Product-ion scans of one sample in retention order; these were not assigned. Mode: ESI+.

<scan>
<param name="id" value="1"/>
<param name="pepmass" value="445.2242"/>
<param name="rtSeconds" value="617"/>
<mzs>105.9850 107.9696 154.0586 206.8961 226.9503 249.1099 309.8108 329.7843 341.1890 371.2296 383.1938 390.6982 399.2297 399.2568 400.2450 419.9984 442.3114 442.9636 443.2962 443.3366</mzs>
<intensities>14 29 12 15 9 12 11 10 8 8 9 14 35 25 18 12 15 8 40 100</intensities>
</scan>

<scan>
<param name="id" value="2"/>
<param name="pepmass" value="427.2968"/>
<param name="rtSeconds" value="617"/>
<mzs>78.9532 90.9762 151.0723 188.9064 190.9671 206.1058 243.1202 257.2645 260.9005 286.9897 323.1477 330.1797 371.1612 384.9703 424.4856 425.0840 425.2445 425.3025 425.4883</mzs>
<intensities>26 100 39 25 26 29 42 22 37 32 28 41 22 26 25 26 26 45 36</intensities>
</scan>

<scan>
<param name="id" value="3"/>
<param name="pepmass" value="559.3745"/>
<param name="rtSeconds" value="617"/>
<mzs>87.0405 90.9753 134.0742 140.9729 161.1350 171.1217 175.0408 197.1281 238.1868 289.2079 304.9895 325.2177 328.8546 337.9873 340.0279 399.2286 402.9574 434.2882 445.2686 457.2868 461.4550 510.9846 513.3539 513.4012 515.3243 516.3307 525.2434 532.3160 533.3244 539.0369 549.8340 556.3984 556.9869 557.3664 557.5172 559.3771</mzs>
<intensities>22 7 6 8 6 6 5 6 9 7 8 7 5 6 6 8 5 5 5 7 8 5 6 5 19 19 7 5 8 5 5 5 5 7 9 100</intensities>
</scan>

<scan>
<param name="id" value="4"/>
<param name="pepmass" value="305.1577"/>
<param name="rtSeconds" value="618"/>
<mzs>80.9457 170.9621 247.2411 296.7452 303.1386 305.1591</mzs>
<intensities>7 6 5 11 15 100</intensities>
</scan>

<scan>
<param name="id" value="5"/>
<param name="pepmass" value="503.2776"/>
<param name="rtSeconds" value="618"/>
<mzs>168.0523 200.0213 226.9552 253.1437 335.0266 353.2213 367.2152 368.0253 399.2365 411.3199 412.9836 437.1814 437.2417 457.2794 459.2798 460.8613 462.9563 475.2575 500.3405 500.9908 501.3394 503.2831</mzs>
<intensities>5 4 4 4 5 4 3 3 2 4 3 4 3 17 8 4 4 4 3 2 10 100</intensities>
</scan>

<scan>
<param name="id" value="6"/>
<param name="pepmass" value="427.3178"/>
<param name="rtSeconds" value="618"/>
<mzs>90.9738 132.9818 190.9674 205.1035 222.9833 230.9948 309.2123 357.1635 361.1371 417.2396 425.2919</mzs>
<intensities>100 34 36 45 41 41 34 34 36 36 33</intensities>
</scan>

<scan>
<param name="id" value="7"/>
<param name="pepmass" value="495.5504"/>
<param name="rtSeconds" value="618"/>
<mzs>87.0450 90.9740 143.1048 158.9651 162.0580 175.1357 191.1055 211.1282 225.0374 226.9482 227.1273 262.9156 270.3170 283.2580 290.9619 296.8079 303.8201 313.1952 336.8024 424.9969 428.2097 430.9878 434.3650 435.2669 436.2686 437.2142 453.3299 453.3708 454.8069 479.3947 492.5449 493.0172 493.2222 493.2604 493.3061 493.5526</mzs>
<intensities>100 91 60 43 36 36 32 53 47 87 57 68 36 62 58 38 38 32 40 40 83 34 55 45 34 32 38 32 34 49 49 45 68 55 49 66</intensities>
</scan>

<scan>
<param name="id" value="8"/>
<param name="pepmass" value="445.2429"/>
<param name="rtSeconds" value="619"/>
<mzs>80.9472 146.9987 191.1809 226.9429 249.1172 291.0755 301.1170 341.1942 342.2007 352.6804 353.6777 390.7065 396.9147 399.2429 400.2368 402.9578 403.7687 427.3383 429.2773 440.1319 442.2849 442.7183 443.2554 443.2925 443.3323 445.2401</mzs>
<intensities>3 4 5 3 3 5 5 3 5 7 4 5 3 12 3 3 4 3 3 3 9 5 7 11 14 100</intensities>
</scan>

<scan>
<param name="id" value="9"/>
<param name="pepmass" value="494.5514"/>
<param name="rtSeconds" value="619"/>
<mzs>90.9739 92.9783 100.1248 173.1093 267.1779 282.2494 299.2267 309.1084 359.1086 363.7839 380.9422 397.1318 401.0093 409.7968 414.1072 439.2375 447.9733 452.9590 489.8000 491.8798 492.4985 492.5570</mzs>
<intensities>42 42 56 65 94 42 40 38 35 44 52 81 35 35 60 33 52 50 100 58 60 83</intensities>
</scan>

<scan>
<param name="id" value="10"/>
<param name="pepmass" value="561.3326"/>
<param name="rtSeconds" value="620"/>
<mzs>80.9462 87.0371 195.9764 203.1199 226.9506 284.2897 299.1629 310.3139 327.3382 337.9425 339.1586 377.1378 390.0768 411.2694 438.2001 441.2366 457.2713 458.2808 469.3140 479.3009 493.1714 503.2784 505.2844 512.9305 514.0041 515.3275 518.9847 536.3631 556.8413 558.3759 558.8873 559.1539 559.3796 559.5120</mzs>
<intensities>5 4 5 6 4 4 3 3 5 4 5 4 4 3 3 7 6 4 3 6 4 3 4 3 4 7 3 4 3 4 3 6 100 43</intensities>
</scan>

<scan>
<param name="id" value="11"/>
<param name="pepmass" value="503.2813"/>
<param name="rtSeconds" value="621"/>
<mzs>162.9154 168.0735 189.1174 209.0338 217.0091 245.1861 336.9910 341.1925 400.2184 400.9730 457.2789 500.3368 501.0182 501.3188 501.3467 503.2810</mzs>
<intensities>5 6 5 4 5 5 7 4 5 6 15 4 6 6 15 100</intensities>
</scan>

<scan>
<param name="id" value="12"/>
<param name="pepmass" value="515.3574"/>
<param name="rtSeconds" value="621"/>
<mzs>186.0304 190.9025 196.0267 235.0887 244.1723 247.0550 254.1426 258.9074 268.9505 309.8448 345.1682 359.8081 402.1627 411.2639 421.8451 436.9637 447.2896 469.3059 470.4813 471.3006 474.9742 497.3652 502.3145 512.3381 512.5042 513.2662 513.3312 515.3531</mzs>
<intensities>4 5 8 3 4 5 6 3 6 5 3 5 4 3 7 4 5 4 5 4 4 3 3 3 5 3 13 100</intensities>
</scan>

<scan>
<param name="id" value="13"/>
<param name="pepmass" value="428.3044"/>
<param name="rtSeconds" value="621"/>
<mzs>90.9781 165.0957 169.1229 191.8965 226.9532 265.1371 271.0565 273.0635 276.9487 304.9810 344.9684 347.2915 369.2402 383.2317 387.9826 426.4479 428.3028</mzs>
<intensities>43 12 16 21 16 32 19 14 13 15 19 18 23 15 23 14 100</intensities>
</scan>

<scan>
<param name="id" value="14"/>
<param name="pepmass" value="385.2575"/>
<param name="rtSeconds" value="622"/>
<mzs>87.0421 131.0169 132.9846 239.1303 264.1555 284.1570 314.9779 317.1982 318.9801 341.1939 344.9893 370.7230 382.2053 383.2130 383.2764 385.2556</mzs>
<intensities>14 11 8 10 8 7 7 9 11 31 11 10 9 7 78 100</intensities>
</scan>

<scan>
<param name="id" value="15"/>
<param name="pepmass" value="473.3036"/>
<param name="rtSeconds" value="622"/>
<mzs>133.9750 171.1407 190.8871 278.9508 304.9807 334.9218 389.0283 390.2968 414.0441 415.2044 425.2499 425.9678 430.9812 471.2861 471.3289 473.3069</mzs>
<intensities>4 4 7 4 4 4 4 5 3 4 3 3 4 7 100 35</intensities>
</scan>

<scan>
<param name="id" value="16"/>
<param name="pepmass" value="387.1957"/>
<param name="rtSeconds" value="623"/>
<mzs>82.9411 161.0345 250.9718 266.7836 304.9800 319.0775 329.1947 330.1642 331.9670 341.1931 342.1924 381.6945 385.2497 387.1996</mzs>
<intensities>3 5 4 5 5 4 4 3 4 16 5 2 35 100</intensities>
</scan>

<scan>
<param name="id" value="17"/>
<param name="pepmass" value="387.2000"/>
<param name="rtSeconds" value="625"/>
<mzs>80.9468 232.9324 269.1531 276.2634 282.2405 283.1499 304.9779 305.0526 322.3100 323.3467 339.3254 341.1974 342.2051 370.1110 370.9874 385.2168 385.2563 385.3048 387.1975</mzs>
<intensities>4 3 4 3 5 3 3 4 3 3 4 16 5 3 4 3 21 3 100</intensities>
</scan>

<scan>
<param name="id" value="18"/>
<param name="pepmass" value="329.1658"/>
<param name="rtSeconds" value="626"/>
<mzs>90.9726 102.0906 158.9617 160.9743 176.0687 229.0956 230.8918 283.1407 284.1583</mzs>
<intensities>77 77 62 70 90 52 55 90 100</intensities>
</scan>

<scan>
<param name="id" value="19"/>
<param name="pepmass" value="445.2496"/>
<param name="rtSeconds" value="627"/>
<mzs>76.9603 90.9769 101.0725 175.0266 208.9598 277.9193 311.1269 329.1562 341.1808 348.1720 353.2346 376.9473 388.2059 389.2145 394.9997 399.2325 405.9442 406.9748 410.4615 440.0424 443.1895 443.2594 443.2965 443.3331 443.4581</mzs>
<intensities>24 15 17 13 14 13 18 20 16 21 14 12 12 18 13 46 20 16 18 22 21 23 54 100 12</intensities>
</scan>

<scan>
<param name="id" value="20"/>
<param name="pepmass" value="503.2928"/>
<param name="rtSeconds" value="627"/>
<mzs>87.0405 106.9636 154.0546 184.8881 193.9937 219.0919 230.0968 333.0494 336.9765 340.9994 369.2156 389.1655 399.2324 400.2485 411.2812 416.9917 422.9570 437.1931 438.9702 457.2790 500.4058 501.1940 501.3400 501.4064</mzs>
<intensities>39 27 22 27 29 30 42 44 27 35 27 25 40 31 30 27 26 22 25 88 35 27 100 62</intensities>
</scan>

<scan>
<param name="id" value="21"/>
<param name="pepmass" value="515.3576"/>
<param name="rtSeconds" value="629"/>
<mzs>140.0627 233.0753 284.2620 308.8026 309.0143 327.1400 347.2020 355.2155 422.8313 457.2710 457.5099 471.3221 474.9487 477.8283 495.2651 513.1683 513.3437 513.3756 513.4946 515.3502</mzs>
<intensities>6 5 4 3 9 5 3 4 4 4 7 5 4 5 6 8 9 8 4 100</intensities>
</scan>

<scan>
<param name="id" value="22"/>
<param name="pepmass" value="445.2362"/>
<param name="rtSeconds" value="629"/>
<mzs>90.9771 126.9715 208.0045 225.0441 226.9456 268.9153 289.0663 295.0962 307.1485 315.1080 332.1548 375.0632 399.2376 400.2381 403.1499 404.1993 417.2431 443.2527 443.2972 443.3456 445.2405</mzs>
<intensities>2 2 6 3 2 3 4 2 5 3 3 2 9 2 5 3 3 5 7 4 100</intensities>
</scan>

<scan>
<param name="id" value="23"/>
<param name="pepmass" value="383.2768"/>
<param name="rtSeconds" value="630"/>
<mzs>121.0984 125.0876 132.9860 134.9986 145.0815 200.9801 203.1287 239.1618 245.0695 293.1426 316.9795 321.2045 326.1147 336.2945 337.2020 340.2134 353.6844 381.2055 381.2525 383.2785</mzs>
<intensities>6 7 6 5 5 6 5 9 7 6 6 5 8 10 5 4 8 12 6 100</intensities>
</scan>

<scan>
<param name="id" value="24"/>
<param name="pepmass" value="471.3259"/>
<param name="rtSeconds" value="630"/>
<mzs>98.9833 107.9651 121.1034 266.9793 269.1441 284.8177 300.9666 313.2176 323.2608 336.9814 343.2139 369.2220 384.9294 386.9908 406.1211 407.2307 426.9887 468.2765 468.4217 468.5379 469.3446 469.4004 469.4448 471.3304</mzs>
<intensities>4 4 5 4 3 4 3 4 4 4 3 3 4 4 3 3 4 7 4 6 5 6 5 100</intensities>
</scan>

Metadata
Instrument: maXis
Study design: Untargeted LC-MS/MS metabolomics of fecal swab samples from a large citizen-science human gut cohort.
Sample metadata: run type: blank
Title: AmericanGut3K dataset
